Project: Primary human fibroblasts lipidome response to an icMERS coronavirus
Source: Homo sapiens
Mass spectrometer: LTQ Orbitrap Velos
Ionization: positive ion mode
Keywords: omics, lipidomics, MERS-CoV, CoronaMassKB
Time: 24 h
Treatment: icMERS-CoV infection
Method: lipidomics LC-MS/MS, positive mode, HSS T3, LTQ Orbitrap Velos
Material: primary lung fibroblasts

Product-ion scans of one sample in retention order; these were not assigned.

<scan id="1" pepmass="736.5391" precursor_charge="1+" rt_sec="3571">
<mz_values>184.0067 185.0289 186.0478 294.2955 295.2660 296.3146 607.5367 663.5188</mz_values>
<intensity_values>100 20 7 16 12 4 2 31</intensity_values>
</scan>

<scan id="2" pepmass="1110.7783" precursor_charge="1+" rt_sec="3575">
<mz_values>264.2877 604.7853 605.7558 606.8169 622.7809 623.9072 624.9360 768.0839 769.0146 786.1876 786.8886 930.9422 947.9447 948.8021 1090.9957 1092.9240</mz_values>
<intensity_values>2 15 19 23 4 4 5 2 4 2 3 14 3 13 2 100</intensity_values>
</scan>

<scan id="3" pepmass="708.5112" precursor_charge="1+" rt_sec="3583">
<mz_values>184.0734 185.0770 439.2034 495.2655 551.3286 607.3907 663.4532</mz_values>
<intensity_values>11 3 3 56 100 73 20</intensity_values>
</scan>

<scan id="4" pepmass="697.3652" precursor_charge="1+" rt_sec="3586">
<mz_values>305.3588 323.3321 340.0703 679.0803 680.3451</mz_values>
<intensity_values>21 100 27 4 69</intensity_values>
</scan>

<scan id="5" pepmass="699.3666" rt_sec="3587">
<mz_values>305.3331 306.3474 322.3034 323.3631 324.3714 325.3714 340.0500 341.1291 342.0623 680.5164 681.6459 682.4333</mz_values>
<intensity_values>15 10 2 93 48 43 18 10 24 9 43 100</intensity_values>
</scan>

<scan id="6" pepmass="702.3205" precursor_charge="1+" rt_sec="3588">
<mz_values>311.2734 339.3390 364.3069 390.3300 392.3580 684.6349</mz_values>
<intensity_values>2 23 100 14 18 16</intensity_values>
</scan>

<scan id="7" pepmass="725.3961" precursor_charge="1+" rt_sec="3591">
<mz_values>361.3723 362.3876 364.2545 365.2871 386.2216 441.3063 584.7972 599.6219 600.6191 601.6683 605.6569 627.6199 628.2952 666.5123 681.5079 682.6001 707.7083 708.7241</mz_values>
<intensity_values>9 6 18 15 5 2 4 3 34 21 12 100 3 28 31 18 10 3</intensity_values>
</scan>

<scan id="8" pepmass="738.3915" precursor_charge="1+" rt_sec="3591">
<mz_values>91.9982 120.9659 146.9817 164.0083 184.0734 185.0771 186.0776 249.9385 293.2835 295.3181 361.2721 378.7048 413.4828 449.7019 455.7811 490.0796 493.1270 506.4247 575.5469 614.5197 695.4982</mz_values>
<intensity_values>5 8 30 26 100 39 33 6 8 8 24 6 5 6 6 5 6 4 6 10 24</intensity_values>
</scan>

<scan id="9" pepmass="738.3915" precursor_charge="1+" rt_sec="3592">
<mz_values>183.9664 185.0451 186.1152 361.3672 378.3002 400.3606 482.4744 575.6719 592.6307 597.5573 613.6644 614.6826 615.7208 640.6230 663.7421 679.6542 681.6630 695.5870 703.6818 719.6285 720.7600 721.7139</mz_values>
<intensity_values>10 4 6 25 100 10 3 3 6 10 9 49 4 7 5 14 7 95 4 3 20 10</intensity_values>
</scan>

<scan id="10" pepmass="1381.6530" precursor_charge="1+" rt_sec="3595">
<mz_values>101.9073 105.8951 115.0282 122.9838 137.9245 184.0717 411.1674 447.0584 545.9005 584.2117 609.2120 615.5905 659.6858 926.1899 1014.7181 1015.7377 1024.3557 1156.9637 1279.0801 1358.2122</mz_values>
<intensity_values>35 28 38 36 27 37 39 30 28 32 31 31 32 28 52 100 32 36 34 35</intensity_values>
</scan>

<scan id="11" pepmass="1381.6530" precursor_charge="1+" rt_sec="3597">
<mz_values>596.5382 718.7870 730.3289 747.3315 778.6986 786.6320 795.3297 797.9078 811.6476 812.7040 813.8610 814.9070 890.6760 1015.0129 1015.9895 1016.8611 1098.1384 1176.9476 1177.9788 1178.9648 1321.8473 1364.1436</mz_values>
<intensity_values>7 5 7 8 19 6 5 19 16 46 21 11 6 44 100 43 19 19 14 49 9 10</intensity_values>
</scan>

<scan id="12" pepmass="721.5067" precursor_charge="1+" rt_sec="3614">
<mz_values>95.0851 109.1011 184.0732 185.0767 186.0776 371.0464 580.5378</mz_values>
<intensity_values>3 2 95 18 7 100 6</intensity_values>
</scan>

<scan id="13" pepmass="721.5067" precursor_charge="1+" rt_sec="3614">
<mz_values>184.0414 185.0245 186.0169 371.1234 579.7126 580.6696</mz_values>
<intensity_values>30 6 2 100 2 17</intensity_values>
</scan>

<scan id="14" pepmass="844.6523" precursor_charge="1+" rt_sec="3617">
<mz_values>183.9479 659.6935 703.7560 721.6813 784.7086 785.6564 786.7124 801.6436 826.6802</mz_values>
<intensity_values>9 100 3 3 6 30 20 4 4</intensity_values>
</scan>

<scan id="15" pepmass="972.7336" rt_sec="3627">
<mz_values>612.7407 630.6854 648.7390 790.6843 792.8148 810.8892 954.8020</mz_values>
<intensity_values>2 61 7 3 5 4 100</intensity_values>
</scan>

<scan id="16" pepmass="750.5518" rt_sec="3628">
<mz_values>183.9994 185.0152 185.9928 359.2810 361.3276 364.2722 386.2216 387.3124 390.3263 392.4216 412.3545 565.6762 604.6437 606.6912 607.6750 608.7037 609.6697 625.6918 626.6469 707.5664 732.0780 732.7744</mz_values>
<intensity_values>100 23 7 3 14 48 3 23 50 21 3 7 3 7 40 21 95 10 39 23 4 17</intensity_values>
</scan>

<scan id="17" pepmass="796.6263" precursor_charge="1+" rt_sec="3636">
<mz_values>184.0507 185.0284 613.6899 655.7048 737.6725</mz_values>
<intensity_values>65 3 9 100 45</intensity_values>
</scan>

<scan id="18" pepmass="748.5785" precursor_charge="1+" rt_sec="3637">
<mz_values>184.0368 185.0194 605.7023 606.8077 607.7053</mz_values>
<intensity_values>46 3 9 19 100</intensity_values>
</scan>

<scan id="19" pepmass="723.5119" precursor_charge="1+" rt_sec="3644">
<mz_values>124.9997 146.9816 184.0733 185.0769 186.0777</mz_values>
<intensity_values>8 15 100 32 19</intensity_values>
</scan>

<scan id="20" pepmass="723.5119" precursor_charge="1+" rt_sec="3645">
<mz_values>184.0401 185.0404 186.0364 340.1199 577.7885 598.7361 599.6613 600.6672 663.9155 664.6498 665.7175 678.7231 705.8781 706.6562</mz_values>
<intensity_values>76 22 15 3 5 23 100 3 3 8 3 5 12 18</intensity_values>
</scan>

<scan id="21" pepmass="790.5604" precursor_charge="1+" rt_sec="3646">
<mz_values>124.9997 164.0082 167.9792 184.0733 185.0768 186.0775 187.0808 441.2366 506.2623 649.5157 747.4891</mz_values>
<intensity_values>3 4 3 100 24 16 3 2 3 7 2</intensity_values>
</scan>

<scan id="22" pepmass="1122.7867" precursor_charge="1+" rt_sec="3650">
<mz_values>264.3102 600.8636 618.6945 636.7991 780.8766 798.7855 942.8675 960.8627 1104.8904</mz_values>
<intensity_values>3 3 58 13 11 6 20 14 100</intensity_values>
</scan>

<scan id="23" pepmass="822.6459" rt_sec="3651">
<mz_values>183.9816 184.9888 639.6036 681.6642 763.6068</mz_values>
<intensity_values>32 2 8 100 33</intensity_values>
</scan>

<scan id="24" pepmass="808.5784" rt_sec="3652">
<mz_values>184.0201 625.6920 628.7736 646.8392 748.7823 749.6959</mz_values>
<intensity_values>12 18 7 3 27 100</intensity_values>
</scan>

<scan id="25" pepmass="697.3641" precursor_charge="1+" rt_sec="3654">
<mz_values>305.2563 311.3694 312.3091 321.9911 323.3156 324.1457 340.0621 549.5659 566.7352 572.5797 573.5533 577.4612 599.6478 636.6241 638.6901 639.7094 641.7252 661.7736 678.8289 679.8032 680.4666 688.7799</mz_values>
<intensity_values>24 16 3 3 100 2 27 3 12 3 13 3 10 2 5 4 8 3 10 50 66 4</intensity_values>
</scan>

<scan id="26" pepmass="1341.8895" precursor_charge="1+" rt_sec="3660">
<mz_values>607.4291 690.3899 731.5731 797.2520 810.8314 813.9212 818.6096 876.9225 898.6342 957.0883 958.9554 972.8290 977.1666 1032.3328 1120.9980 1139.0015 1179.8850 1244.0985 1276.7787 1281.6316 1282.3458 1324.0000</mz_values>
<intensity_values>14 15 15 17 17 14 15 12 16 17 43 15 21 17 100 29 21 13 12 21 16 67</intensity_values>
</scan>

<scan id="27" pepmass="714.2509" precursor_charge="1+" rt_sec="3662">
<mz_values>207.0348 223.0535 237.0168 311.1208 355.1030 371.2338 385.1235 429.1826 439.5096 441.4763 445.2802 459.2103 533.2711 551.6796 573.7621 654.5601 655.6496 657.6493 671.4031 695.7581 696.7222 697.6747</mz_values>
<intensity_values>5 4 100 16 9 22 12 4 4 7 9 5 4 11 4 5 17 4 4 16 25 15</intensity_values>
</scan>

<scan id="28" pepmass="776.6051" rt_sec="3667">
<mz_values>184.0104 185.0051 185.9680 385.2875 390.3410 392.3140 414.3839 591.6625 635.7733 651.6675 652.6837 732.6636 733.6264 758.6469</mz_values>
<intensity_values>100 25 9 19 3 58 2 18 5 10 14 4 21 12</intensity_values>
</scan>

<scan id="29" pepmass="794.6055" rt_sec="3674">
<mz_values>184.0439 264.2827 406.4186 508.4657 526.4299 611.6705 614.7837 639.7245 653.7067 734.6778 735.6721 751.6735</mz_values>
<intensity_values>100 3 2 2 10 2 5 3 19 11 42 6</intensity_values>
</scan>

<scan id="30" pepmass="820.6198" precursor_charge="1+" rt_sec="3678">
<mz_values>184.0397 552.5947 635.8082 679.6710 760.7579 761.7191 777.6204</mz_values>
<intensity_values>100 6 3 5 11 27 6</intensity_values>
</scan>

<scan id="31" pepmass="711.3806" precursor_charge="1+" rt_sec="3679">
<mz_values>319.3460 336.7410 337.4055 340.0555 563.7306 564.6831 565.6407 585.7191 586.6480 587.6793 666.6442 692.7200 693.8182 694.4828</mz_values>
<intensity_values>25 6 100 28 3 22 5 2 16 8 3 5 16 52</intensity_values>
</scan>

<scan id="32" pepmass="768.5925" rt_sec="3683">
<mz_values>146.9819 164.0084 184.0735 341.3053 563.5400 585.5227 605.5508 627.5323 709.5145 710.5179 725.5087 768.5876</mz_values>
<intensity_values>19 6 35 3 32 16 4 14 100 6 3 31</intensity_values>
</scan>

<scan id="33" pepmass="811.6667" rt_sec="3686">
<mz_values>184.0216 627.6312 751.6776 752.7197 793.7884</mz_values>
<intensity_values>100 3 19 10 20</intensity_values>
</scan>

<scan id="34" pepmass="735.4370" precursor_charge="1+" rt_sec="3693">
<mz_values>184.0082 185.0638 322.0145 361.3904 379.4126 589.6607 611.7330 716.5200 717.8510 718.4948</mz_values>
<intensity_values>100 9 20 32 80 2 5 3 8 25</intensity_values>
</scan>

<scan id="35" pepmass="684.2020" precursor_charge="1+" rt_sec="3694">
<mz_values>147.0656 149.0448 167.0554 207.0324 221.0844 223.0637 225.0430 239.0950 266.9991 281.0511 285.0096 295.1028 299.0618 324.9864 341.0176 355.0701 359.0285 400.9846 415.0370 418.9952 429.0884 475.0031</mz_values>
<intensity_values>6 33 5 6 47 7 35 18 8 18 23 4 16 3 100 75 97 17 4 6 45 8</intensity_values>
</scan>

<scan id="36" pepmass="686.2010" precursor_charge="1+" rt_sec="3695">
<mz_values>149.0448 221.0843 222.0851 223.0797 225.0430 239.0948 281.0513 285.0095 299.0616 341.0175 342.0181 343.0156 355.0699 356.0703 357.0679 359.0285 360.0287 361.0258 402.9817 429.0882 430.0896 431.0868</mz_values>
<intensity_values>66 77 20 27 53 26 22 31 21 99 58 98 70 36 78 100 54 99 19 32 24 56</intensity_values>
</scan>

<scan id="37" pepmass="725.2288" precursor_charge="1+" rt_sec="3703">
<mz_values>184.1132 185.2222 361.3629 362.3774 364.2816 365.3360 425.4340 577.6945 578.7295 579.6063 599.6097 600.6519 601.6131 627.6199 664.6846 665.7079 666.5967 681.6954 682.6367 706.7377 707.6269 708.6028</mz_values>
<intensity_values>7 2 9 3 28 7 2 3 2 11 3 14 100 11 3 3 20 7 3 4 10 3</intensity_values>
</scan>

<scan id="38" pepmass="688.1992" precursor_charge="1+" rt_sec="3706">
<mz_values>149.0448 221.0845 223.0803 225.0433 227.0396 341.0173 342.0175 343.0152 344.0162 345.0132 356.0706 357.0670 358.0682 359.0335 359.0602 360.0289 361.0260 362.0263 363.0242 431.0882 432.0865 433.0853</mz_values>
<intensity_values>44 38 33 32 26 31 34 93 39 39 24 70 22 29 30 33 100 34 36 29 22 34</intensity_values>
</scan>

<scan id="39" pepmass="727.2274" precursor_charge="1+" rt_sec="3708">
<mz_values>164.0194 363.4161 414.3881 415.3204 475.5131 563.7321 585.7050 586.7068 601.6871 602.6757 603.6362 628.7087 639.4337 656.5037 667.5867 668.7134 669.9478 683.6354 684.6240 708.7882 709.7966 710.6943</mz_values>
<intensity_values>7 6 17 4 5 7 5 4 5 67 26 10 5 4 34 21 4 100 41 15 17 6</intensity_values>
</scan>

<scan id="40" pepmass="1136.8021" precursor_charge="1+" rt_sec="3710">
<mz_values>264.2813 614.6969 632.7052 650.6891 794.7582 812.7806 956.8308 974.1578 974.8133 1118.8588</mz_values>
<intensity_values>3 4 67 10 9 4 19 3 10 100</intensity_values>
</scan>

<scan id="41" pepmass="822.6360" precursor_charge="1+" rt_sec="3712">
<mz_values>184.0076 184.8823 639.6156 681.7029 762.6793 763.6773</mz_values>
<intensity_values>100 3 4 18 3 17</intensity_values>
</scan>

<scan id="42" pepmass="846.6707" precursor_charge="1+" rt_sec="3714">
<mz_values>184.1013 464.5013 659.8667 660.8314 661.7765 662.7338 705.7702 723.6505 786.6536 787.7161 788.7728 803.1899 803.8472 828.8235</mz_values>
<intensity_values>18 4 2 4 100 2 12 5 8 41 45 3 8 8</intensity_values>
</scan>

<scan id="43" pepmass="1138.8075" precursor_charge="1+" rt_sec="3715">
<mz_values>632.7791 633.7713 634.8096 651.7739 652.7639 795.7977 796.9200 957.9453 958.9139 976.3351 976.9906 1120.9521</mz_values>
<intensity_values>13 25 31 5 6 3 5 4 19 5 8 100</intensity_values>
</scan>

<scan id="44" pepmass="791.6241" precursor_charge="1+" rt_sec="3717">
<mz_values>124.9998 184.0734 185.0769 186.0776</mz_values>
<intensity_values>4 100 30 19</intensity_values>
</scan>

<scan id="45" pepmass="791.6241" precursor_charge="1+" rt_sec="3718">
<mz_values>184.0555 185.0344 186.0420 747.7343</mz_values>
<intensity_values>100 31 17 2</intensity_values>
</scan>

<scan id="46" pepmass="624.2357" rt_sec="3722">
<mz_values>147.0657 149.0449 167.0554 207.0324 209.0119 221.0844 225.0430 239.0950 281.0512 295.1031 299.0618 313.1136 341.0175 355.0700 359.0286 369.1219</mz_values>
<intensity_values>5 29 5 10 3 100 50 38 25 63 22 6 3 9 2 28</intensity_values>
</scan>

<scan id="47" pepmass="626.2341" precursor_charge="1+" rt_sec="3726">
<mz_values>149.0451 151.0417 207.0327 221.0848 222.0854 223.0815 225.0433 226.0435 227.0396 239.0953 240.0959 241.0920 281.0515 282.0518 283.0486 295.1034 296.1041 297.1011 299.0621 300.0623 301.0593 371.1201</mz_values>
<intensity_values>53 12 14 100 31 44 70 21 30 39 12 17 24 12 19 29 13 25 22 10 18 12</intensity_values>
</scan>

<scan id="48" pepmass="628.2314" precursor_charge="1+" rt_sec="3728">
<mz_values>221.0956 222.0956 223.0885 224.0930 269.2534 287.2837 295.1171 296.1555 297.1325 298.1355 299.1277 341.3746 342.3940 370.2390 371.1928 372.1980 373.1748 445.2471 447.2021 521.2233 610.4189 611.3035</mz_values>
<intensity_values>26 16 33 10 14 12 16 17 42 16 13 83 14 11 35 20 26 9 13 11 37 100</intensity_values>
</scan>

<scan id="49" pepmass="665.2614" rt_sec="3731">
<mz_values>289.3361 342.3690 362.3948 363.3622 364.4052 552.5610 553.5421 607.5816 608.5797 609.5204 610.5356 629.6691 630.6749 646.8315 647.7617 648.7065</mz_values>
<intensity_values>4 18 2 3 2 5 17 6 37 100 3 3 14 14 30 56</intensity_values>
</scan>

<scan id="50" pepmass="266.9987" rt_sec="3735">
<mz_values>223.9782 224.9788</mz_values>
<intensity_values>24 100</intensity_values>
</scan>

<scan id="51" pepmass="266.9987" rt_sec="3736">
<mz_values>95.0493 99.0876 121.0943 127.0652 137.0839 148.8567 157.1325 165.1246 169.0566 170.1553 175.7948 183.2196 185.1837 194.1688 208.1610 209.1578 211.2097 240.2767 248.3037 249.2179 250.1960 251.1612</mz_values>
<intensity_values>7 3 2 6 6 3 2 6 37 5 3 4 3 2 5 2 4 2 23 100 7 3</intensity_values>
</scan>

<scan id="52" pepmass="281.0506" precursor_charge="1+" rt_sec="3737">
<mz_values>119.0055 121.1587 123.1056 126.9882 151.1910 167.1775 175.1899 189.1168 193.1807 203.2486 205.1698 207.0772 211.2503 217.2003 221.2469 222.1347 223.2716 238.2804 239.1923 245.1857 253.2520 267.1679</mz_values>
<intensity_values>21 40 100 52 40 55 40 28 81 52 66 47 39 26 75 31 53 21 50 46 85 53</intensity_values>
</scan>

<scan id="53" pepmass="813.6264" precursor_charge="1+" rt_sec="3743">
<mz_values>184.0201 184.9912 628.6733 629.6649 630.6874 752.6483 753.6315 754.6373 794.8187 795.8619</mz_values>
<intensity_values>100 9 5 13 3 15 92 24 4 6</intensity_values>
</scan>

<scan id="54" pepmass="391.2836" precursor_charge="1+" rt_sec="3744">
<mz_values>71.0790 113.0294 148.9533 166.9387 261.0739 277.8838 279.1646 294.3481 373.4394</mz_values>
<intensity_values>13 28 100 21 17 2 98 11 3</intensity_values>
</scan>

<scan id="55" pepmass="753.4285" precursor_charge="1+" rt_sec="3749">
<mz_values>163.9986 361.4211 362.3391 364.3473 392.3412 393.4224 414.3058 441.3816 459.3986 606.5667 611.6788 612.7968 627.7155 628.6561 629.7208 630.6649 693.5871 694.5746 709.6093 710.6302 734.6696 735.6930</mz_values>
<intensity_values>4 12 8 8 55 37 15 4 3 6 4 8 5 77 35 3 4 6 100 50 11 14</intensity_values>
</scan>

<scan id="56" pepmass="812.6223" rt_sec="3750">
<mz_values>184.0135 627.6875 628.6714 629.6730 751.8961 752.6980 753.6259 793.7838 794.7864</mz_values>
<intensity_values>39 3 17 5 13 100 32 2 2</intensity_values>
</scan>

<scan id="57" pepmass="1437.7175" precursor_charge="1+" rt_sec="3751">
<mz_values>706.7107 735.1514 746.7576 783.6793 788.8633 792.5378 810.8130 837.0720 929.7772 950.1173 1078.0156 1154.1208 1188.4594 1321.4501 1358.4619 1362.1819 1377.3726 1378.1576 1401.7184 1419.2856 1420.5656 1421.3063</mz_values>
<intensity_values>87 29 30 20 20 23 63 31 20 30 27 54 36 45 23 40 18 18 36 100 32 51</intensity_values>
</scan>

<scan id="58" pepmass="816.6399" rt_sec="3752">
<mz_values>183.9842 184.9767 185.9822 757.6057 773.6847 798.8055</mz_values>
<intensity_values>100 24 10 29 3 4</intensity_values>
</scan>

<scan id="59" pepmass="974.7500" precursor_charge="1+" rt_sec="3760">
<mz_values>169.1402 172.2238 180.8568 184.0729 191.8862 224.9792 230.8665 245.8394 256.3055 265.9889 266.9897 379.8569 443.4666 581.8301 671.6611 723.9931 769.9341 930.4048</mz_values>
<intensity_values>6 6 5 47 6 25 6 5 6 10 100 6 6 7 6 6 6 6</intensity_values>
</scan>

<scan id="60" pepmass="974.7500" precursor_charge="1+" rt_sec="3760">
<mz_values>632.7020 650.7103 794.7666 812.9197 956.8214</mz_values>
<intensity_values>65 10 6 5 100</intensity_values>
</scan>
